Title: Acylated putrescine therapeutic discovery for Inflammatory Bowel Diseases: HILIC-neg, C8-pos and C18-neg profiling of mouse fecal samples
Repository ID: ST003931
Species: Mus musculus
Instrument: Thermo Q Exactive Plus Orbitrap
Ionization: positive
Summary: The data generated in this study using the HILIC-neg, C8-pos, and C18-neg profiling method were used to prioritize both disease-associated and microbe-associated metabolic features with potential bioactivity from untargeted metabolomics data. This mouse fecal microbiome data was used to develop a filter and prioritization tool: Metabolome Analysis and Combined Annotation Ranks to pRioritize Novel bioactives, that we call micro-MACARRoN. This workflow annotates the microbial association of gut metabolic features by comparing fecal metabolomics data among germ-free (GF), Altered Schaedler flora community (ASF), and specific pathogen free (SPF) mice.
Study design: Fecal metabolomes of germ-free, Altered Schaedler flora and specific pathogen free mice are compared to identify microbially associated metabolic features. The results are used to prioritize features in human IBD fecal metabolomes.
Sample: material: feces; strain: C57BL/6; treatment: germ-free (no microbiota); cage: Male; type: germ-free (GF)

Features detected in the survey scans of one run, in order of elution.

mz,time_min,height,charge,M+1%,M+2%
237.074,0.53,6.7e5,-,-,-
238.067,0.53,2.9e5,-,-,-
449.153,0.56,6.5e5,1,25,8
297.106,0.56,5.9e5,1,13,-
294.166,0.56,3.7e5,1,12,-
265.175,0.56,2.5e5,1,12,-
251.159,0.57,1.2e6,1,11,-
364.120,0.57,7.8e5,1,14,-
415.150,0.57,3.5e5,-,-,-
357.249,0.57,7.1e5,1,16,-
364.100,0.57,5.3e5,-,-,-
381.147,0.57,4.1e5,-,-,-
626.239,0.57,3.1e5,1,26,-
492.168,0.57,2.5e5,1,21,-
380.094,0.57,2.3e5,-,-,-
346.089,0.57,6.8e5,-,-,-
309.165,0.57,5.9e5,1,14,-
319.149,0.57,5.8e5,1,14,-
303.154,0.57,5.5e5,1,14,-
319.161,0.57,4.5e5,-,-,-
399.155,0.57,2.4e5,1,33,-
395.178,0.57,2.3e5,-,-,-
236.078,0.57,2.1e5,-,-,-
220.105,0.58,1.1e6,1,9,-
244.140,0.58,8.3e5,1,9,-
373.196,0.58,4.2e5,1,19,-
333.165,0.58,4.1e5,-,-,-
332.131,0.58,4.0e5,-,-,-
262.068,0.58,3.8e5,-,-,-
226.951,0.58,3.2e5,-,-,-
328.079,0.58,8.5e5,1,13,-
252.045,0.58,5.8e5,1,13,-
255.133,0.58,5.8e5,1,14,-
258.155,0.58,5.6e5,-,-,-
282.119,0.58,4.5e5,-,-,-
474.157,0.58,3.6e5,-,-,-
595.145,0.59,1.3e6,1,24,-
381.079,0.59,1.2e6,1,16,8
228.145,0.59,9.2e5,1,9,-
356.217,0.59,7.8e5,1,20,-
225.123,0.59,5.7e5,-,-,-
851.262,0.59,5.1e5,1,34,12
299.120,0.59,4.5e5,-,-,-
301.150,0.59,4.2e5,-,-,-
507.129,0.59,3.4e5,-,-,-
224.112,0.59,3.1e5,-,-,-
282.048,0.59,2.9e5,-,-,-
288.106,0.59,2.9e5,-,-,-
225.131,0.59,2.6e5,-,-,-
308.133,0.59,2.5e5,1,31,-
705.183,0.59,2.2e5,-,-,-
367.120,0.59,2.2e5,-,-,-
433.092,0.59,2.2e5,-,-,-
266.074,0.59,1.2e6,-,-,-
222.019,0.59,1.2e6,-,-,-
236.149,0.59,1.1e6,1,14,-
509.147,0.59,8.7e5,1,21,-
846.307,0.59,6.3e5,1,32,-
227.079,0.59,5.7e5,-,-,-
287.116,0.59,4.2e5,-,-,-
307.100,0.59,4.1e5,-,-,-
622.198,0.59,3.5e5,-,-,-
497.147,0.59,3.4e5,-,-,-
460.145,0.59,3.1e5,-,-,-
337.110,0.59,2.9e5,-,-,-
314.120,0.59,2.7e5,-,-,-
666.230,0.59,2.5e5,-,-,-
710.214,0.59,2.2e5,-,-,-
272.112,0.59,2.1e5,-,-,-
245.074,0.59,2.1e5,-,-,-
447.158,0.60,1.2e6,1,15,-
505.176,0.60,9.8e5,1,24,-
389.191,0.60,9.5e5,1,15,-
264.144,0.60,7.9e5,1,14,-
417.160,0.60,7.6e5,1,19,-
363.068,0.60,5.9e5,-,-,-
313.136,0.60,2.9e5,-,-,-
343.090,0.60,2.2e5,-,-,-
305.134,0.60,5.8e5,-,-,-
255.107,0.60,4.2e5,-,-,-
585.116,0.60,4.1e5,1,28,32
267.108,0.60,3.3e5,-,-,-
246.133,0.60,3.0e5,-,-,-
242.102,0.60,2.2e5,-,-,-
504.193,0.60,2.2e5,-,-,-
437.126,0.61,6.4e5,-,-,-
335.094,0.61,4.5e5,-,-,-
291.069,0.61,2.8e5,-,-,-
330.154,0.61,2.6e5,-,-,-
289.091,0.61,2.6e5,-,-,-
371.181,0.61,2.5e5,-,-,-
446.151,0.61,2.4e5,-,-,-
300.128,0.61,2.4e5,-,-,-
504.177,0.61,2.3e5,-,-,-
283.140,0.61,2.0e5,-,-,-
280.090,0.61,9.0e5,-,-,-
266.186,0.61,5.1e5,-,-,-
274.092,0.61,4.9e5,-,-,-
361.171,0.61,4.1e5,-,-,-
487.165,0.61,3.6e5,-,-,-
327.095,0.61,3.3e5,-,-,-
620.239,0.61,2.8e5,-,-,-
274.139,0.61,2.8e5,-,-,-
271.165,0.61,2.7e5,-,-,-
492.192,0.61,2.4e5,-,-,-
425.176,0.61,2.3e5,-,-,-
321.115,0.61,2.2e5,-,-,-
509.275,0.61,2.0e5,-,-,-
342.139,0.61,1.1e6,1,13,-
244.079,0.61,6.2e5,-,-,-
281.111,0.61,4.8e5,-,-,-
320.171,0.61,4.1e5,-,-,-
313.175,0.61,3.7e5,-,-,-
299.160,0.61,3.3e5,-,-,-
276.158,0.61,3.1e5,-,-,-
253.154,0.61,2.9e5,-,-,-
342.155,0.61,2.8e5,-,-,-
407.115,0.61,2.8e5,-,-,-
257.100,0.61,2.7e5,-,-,-
244.092,0.61,2.1e5,-,-,-
235.119,0.62,1.0e6,1,16,-
305.084,0.62,1.0e6,1,10,-
269.149,0.62,5.0e5,-,-,-
226.155,0.62,5.0e5,-,-,-
281.185,0.62,4.6e5,-,-,-
304.165,0.62,3.7e5,-,-,-
393.168,0.62,3.7e5,-,-,-
334.176,0.62,3.6e5,-,-,-
655.333,0.62,3.3e5,1,38,-
268.117,0.62,3.2e5,-,-,-
273.144,0.62,3.1e5,-,-,-
258.131,0.62,3.1e5,-,-,-
303.118,0.62,3.1e5,-,-,-
285.101,0.62,2.9e5,-,-,-
259.128,0.62,2.7e5,-,-,-
284.099,0.62,2.4e5,-,-,-
237.134,0.62,2.3e5,-,-,-
265.191,0.62,2.1e5,-,-,-
402.160,0.62,2.1e5,-,-,-
271.140,0.62,8.3e5,-,-,-
289.139,0.62,7.8e5,-,-,-
291.133,0.62,6.8e5,1,28,-
511.291,0.62,5.3e5,1,34,-
354.154,0.62,5.1e5,-,-,-
368.217,0.62,5.0e5,-,-,-
284.196,0.62,4.5e5,-,-,-
287.143,0.62,3.4e5,-,-,-
280.165,0.62,3.0e5,-,-,-
283.165,0.62,2.8e5,-,-,-
306.180,0.62,2.7e5,-,-,-
396.212,0.62,2.7e5,-,-,-
282.094,0.62,2.5e5,-,-,-
539.322,0.63,1.1e6,1,34,-
398.228,0.63,1.1e6,1,22,-
460.220,0.63,9.4e5,1,29,-
281.149,0.63,9.3e5,1,15,-
333.144,0.63,4.0e5,-,-,-
264.095,0.63,3.0e5,-,-,-
293.111,0.63,2.9e5,-,-,-
291.163,0.63,2.6e5,-,-,-
271.122,0.63,1.3e6,-,-,-
320.096,0.63,3.9e5,-,-,-
294.181,0.63,3.6e5,-,-,-
375.212,0.63,2.5e5,-,-,-
275.074,0.63,2.5e5,-,-,-
309.105,0.63,2.4e5,-,-,-
259.078,0.64,4.4e5,-,-,-
337.175,0.64,3.0e5,-,-,-
295.126,0.65,8.8e5,1,17,-
247.079,0.65,2.4e5,-,-,-
252.084,0.65,4.9e5,-,-,-
286.068,0.65,4.1e5,-,-,-
287.073,0.65,2.3e5,-,-,-
231.097,0.65,2.2e5,-,-,-
256.176,0.66,8.0e5,1,13,-
355.160,0.66,8.5e5,-,-,-
248.100,0.66,6.4e5,-,-,-
265.079,0.66,5.7e5,-,-,-
423.147,0.66,4.9e5,-,-,-
234.085,0.66,3.1e5,-,-,-
226.118,0.66,2.3e5,-,-,-
267.077,0.67,5.2e5,-,-,-
245.095,0.67,4.2e5,-,-,-
334.112,0.67,2.4e5,-,-,-
261.095,0.67,3.5e5,-,-,-
249.084,0.67,2.6e5,-,-,-
407.152,0.67,2.3e5,-,-,-
312.111,0.68,9.6e5,-,-,-
265.154,0.68,9.8e5,-,-,-
230.102,0.68,8.4e5,-,-,-
479.157,0.68,4.2e5,-,-,-
295.165,0.68,3.6e5,-,-,-
360.191,0.68,3.3e5,-,-,-
285.155,0.68,2.7e5,-,-,-
346.137,0.68,2.7e5,-,-,-
239.149,0.68,2.6e5,-,-,-
636.269,0.68,2.5e5,-,-,-
337.186,0.68,2.5e5,-,-,-
277.117,0.68,2.1e5,-,-,-
295.115,0.69,6.2e5,-,-,-
236.091,0.69,5.3e5,-,-,-
298.139,0.69,5.0e5,-,-,-
332.196,0.69,3.9e5,-,-,-
338.171,0.69,3.2e5,-,-,-
361.208,0.69,2.8e5,-,-,-
294.100,0.69,2.7e5,-,-,-
326.160,0.69,2.7e5,-,-,-
539.322,0.69,9.6e5,1,47,-
310.176,0.69,7.3e5,-,-,-
359.163,0.69,7.2e5,1,30,-
303.133,0.69,6.9e5,1,28,-
319.127,0.69,5.9e5,-,-,-
404.228,0.69,4.2e5,-,-,-
307.165,0.69,4.0e5,-,-,-
452.213,0.69,3.9e5,-,-,-
370.113,0.69,3.7e5,-,-,-
344.197,0.69,3.7e5,-,-,-
293.149,0.69,3.6e5,-,-,-
357.212,0.69,3.6e5,-,-,-
437.170,0.69,3.5e5,-,-,-
343.161,0.69,3.4e5,-,-,-
608.385,0.69,3.4e5,-,-,-
335.171,0.69,3.4e5,-,-,-
380.217,0.69,3.3e5,-,-,-
419.191,0.69,3.2e5,-,-,-
309.131,0.69,2.8e5,-,-,-
260.128,0.69,2.7e5,-,-,-
318.166,0.69,2.7e5,-,-,-
308.160,0.69,2.6e5,-,-,-
404.154,0.69,2.6e5,-,-,-
435.176,0.69,2.5e5,-,-,-
276.217,0.69,2.5e5,-,-,-
341.171,0.69,2.4e5,-,-,-
425.191,0.69,2.3e5,-,-,-
230.042,0.69,2.3e5,-,-,-
312.130,0.69,2.3e5,-,-,-
351.155,0.69,2.3e5,-,-,-
271.128,0.69,2.2e5,-,-,-
322.212,0.69,1.2e6,1,19,-
297.144,0.69,1.0e6,-,-,-
449.156,0.69,1.0e6,1,26,-
618.237,0.69,9.9e5,1,35,-
462.268,0.69,8.9e5,1,33,-
444.244,0.69,7.5e5,-,-,-
294.154,0.69,7.4e5,-,-,-
321.217,0.69,7.2e5,-,-,-
565.155,0.69,7.2e5,1,31,-
260.222,0.69,7.1e5,-,-,-
377.145,0.69,6.9e5,-,-,-
521.159,0.69,6.5e5,1,44,-
276.144,0.69,6.4e5,-,-,-
286.139,0.69,6.3e5,-,-,-
476.306,0.69,6.1e5,-,-,-
448.153,0.69,6.1e5,-,-,-
600.290,0.69,6.0e5,1,44,-
661.305,0.69,5.6e5,1,44,-
617.234,0.69,5.2e5,-,-,-
320.197,0.69,5.2e5,-,-,-
261.089,0.69,5.1e5,-,-,-
304.150,0.69,5.0e5,-,-,-
330.166,0.69,4.9e5,-,-,-
453.343,0.69,4.9e5,-,-,-
326.171,0.69,4.8e5,-,-,-
348.155,0.69,4.6e5,-,-,-
354.202,0.69,4.4e5,-,-,-
375.191,0.69,4.3e5,-,-,-
609.251,0.69,4.3e5,-,-,-
335.160,0.69,4.3e5,-,-,-
444.280,0.69,4.1e5,-,-,-
323.160,0.69,4.1e5,-,-,-
244.118,0.69,4.1e5,-,-,-
357.147,0.69,4.1e5,-,-,-
366.181,0.69,4.1e5,-,-,-
364.186,0.69,3.8e5,-,-,-
319.201,0.69,3.7e5,-,-,-
296.160,0.69,3.7e5,-,-,-
327.170,0.69,3.6e5,-,-,-
510.234,0.69,3.6e5,-,-,-
300.144,0.69,3.5e5,-,-,-
391.207,0.69,3.5e5,-,-,-
397.207,0.69,3.5e5,-,-,-
369.176,0.69,3.5e5,-,-,-
572.273,0.69,3.3e5,-,-,-
307.140,0.69,3.3e5,-,-,-
516.249,0.69,3.3e5,-,-,-
378.202,0.69,3.3e5,-,-,-
346.176,0.69,3.2e5,-,-,-
306.154,0.69,3.2e5,-,-,-
377.170,0.69,3.0e5,-,-,-
406.207,0.69,3.0e5,-,-,-
488.306,0.69,3.0e5,-,-,-
543.160,0.69,3.0e5,-,-,-
386.238,0.69,3.0e5,-,-,-
366.202,0.69,2.9e5,-,-,-
317.113,0.69,2.9e5,-,-,-
342.212,0.69,2.9e5,-,-,-
417.186,0.69,2.9e5,-,-,-
559.156,0.69,2.8e5,-,-,-
652.410,0.69,2.8e5,-,-,-
387.175,0.69,2.8e5,-,-,-
365.191,0.69,2.7e5,-,-,-
270.133,0.69,2.7e5,-,-,-
264.217,0.69,2.7e5,-,-,-
279.170,0.69,2.7e5,-,-,-
585.312,0.69,2.6e5,-,-,-
272.124,0.69,2.6e5,-,-,-
367.185,0.69,2.5e5,-,-,-
384.176,0.69,2.5e5,-,-,-
612.230,0.69,2.4e5,-,-,-
339.154,0.69,2.4e5,-,-,-
376.186,0.69,2.3e5,-,-,-
339.191,0.69,2.3e5,-,-,-
305.160,0.69,2.3e5,-,-,-
347.159,0.69,2.2e5,-,-,-
249.160,0.69,2.1e5,-,-,-
336.228,0.69,2.0e5,-,-,-
560.328,0.70,1.3e6,1,26,-
518.261,0.70,1.1e6,1,33,-
274.237,0.70,1.0e6,-,-,-
447.236,0.70,8.0e5,-,-,-
452.192,0.70,7.7e5,-,-,-
304.176,0.70,7.3e5,-,-,-
410.174,0.70,7.0e5,-,-,-
247.128,0.70,6.9e5,-,-,-
324.191,0.70,6.6e5,-,-,-
350.207,0.70,6.1e5,-,-,-
362.207,0.70,6.1e5,-,-,-
564.359,0.70,5.8e5,-,-,-
322.176,0.70,5.7e5,-,-,-
498.260,0.70,5.7e5,-,-,-
358.142,0.70,5.5e5,-,-,-
348.201,0.70,5.5e5,-,-,-
432.280,0.70,5.5e5,-,-,-
435.235,0.70,5.4e5,-,-,-
367.150,0.70,5.4e5,-,-,-
352.223,0.70,5.4e5,-,-,-
338.207,0.70,5.3e5,-,-,-
344.181,0.70,5.1e5,-,-,-
269.131,0.70,5.1e5,-,-,-
426.169,0.70,5.1e5,-,-,-
263.139,0.70,4.9e5,-,-,-
339.107,0.70,4.8e5,-,-,-
437.239,0.70,4.7e5,-,-,-
336.191,0.70,4.6e5,-,-,-
260.149,0.70,4.5e5,-,-,-
267.113,0.70,4.4e5,-,-,-
239.139,0.70,4.4e5,-,-,-
275.139,0.70,4.4e5,-,-,-
388.254,0.70,4.2e5,-,-,-
454.232,0.70,4.0e5,-,-,-
334.212,0.70,4.0e5,-,-,-
390.212,0.70,3.8e5,-,-,-
278.159,0.70,3.7e5,-,-,-
400.254,0.70,3.7e5,-,-,-
346.186,0.70,3.6e5,-,-,-
565.281,0.70,3.6e5,-,-,-
255.122,0.70,3.6e5,-,-,-
394.197,0.70,3.5e5,-,-,-
425.203,0.70,3.4e5,-,-,-
362.170,0.70,3.4e5,-,-,-
251.138,0.70,3.3e5,-,-,-
481.179,0.70,3.3e5,-,-,-
344.227,0.70,3.2e5,-,-,-
390.165,0.70,3.2e5,-,-,-
880.384,0.70,3.2e5,-,-,-
309.144,0.70,3.1e5,-,-,-
727.350,0.70,3.0e5,-,-,-
364.223,0.70,3.0e5,-,-,-
584.357,0.70,2.8e5,-,-,-
235.144,0.70,2.8e5,-,-,-
562.343,0.70,2.8e5,-,-,-
309.181,0.70,2.8e5,-,-,-
356.228,0.70,2.7e5,-,-,-
350.217,0.70,2.7e5,-,-,-
450.270,0.70,2.7e5,-,-,-
325.175,0.70,2.7e5,-,-,-
649.275,0.70,2.7e5,-,-,-
393.223,0.70,2.7e5,-,-,-
349.139,0.70,2.7e5,-,-,-
254.102,0.70,2.6e5,-,-,-
267.170,0.70,2.5e5,-,-,-
269.099,0.70,2.4e5,-,-,-
327.155,0.70,2.3e5,-,-,-
340.197,0.70,2.3e5,-,-,-
319.139,0.70,2.2e5,-,-,-
244.154,0.70,2.2e5,-,-,-
284.110,0.70,2.1e5,-,-,-
371.194,0.70,2.1e5,-,-,-
318.181,0.70,2.0e5,-,-,-
324.144,0.70,2.0e5,-,-,-
402.201,0.70,2.0e5,-,-,-
507.241,0.70,1.1e6,1,29,-
563.321,0.70,9.5e5,1,26,-
292.248,0.70,9.5e5,-,-,-
306.264,0.70,7.7e5,-,-,-
324.155,0.70,7.6e5,-,-,-
279.134,0.70,7.1e5,1,30,-
520.332,0.70,7.0e5,-,-,-
531.310,0.70,7.0e5,1,43,-
394.150,0.70,7.0e5,-,-,-
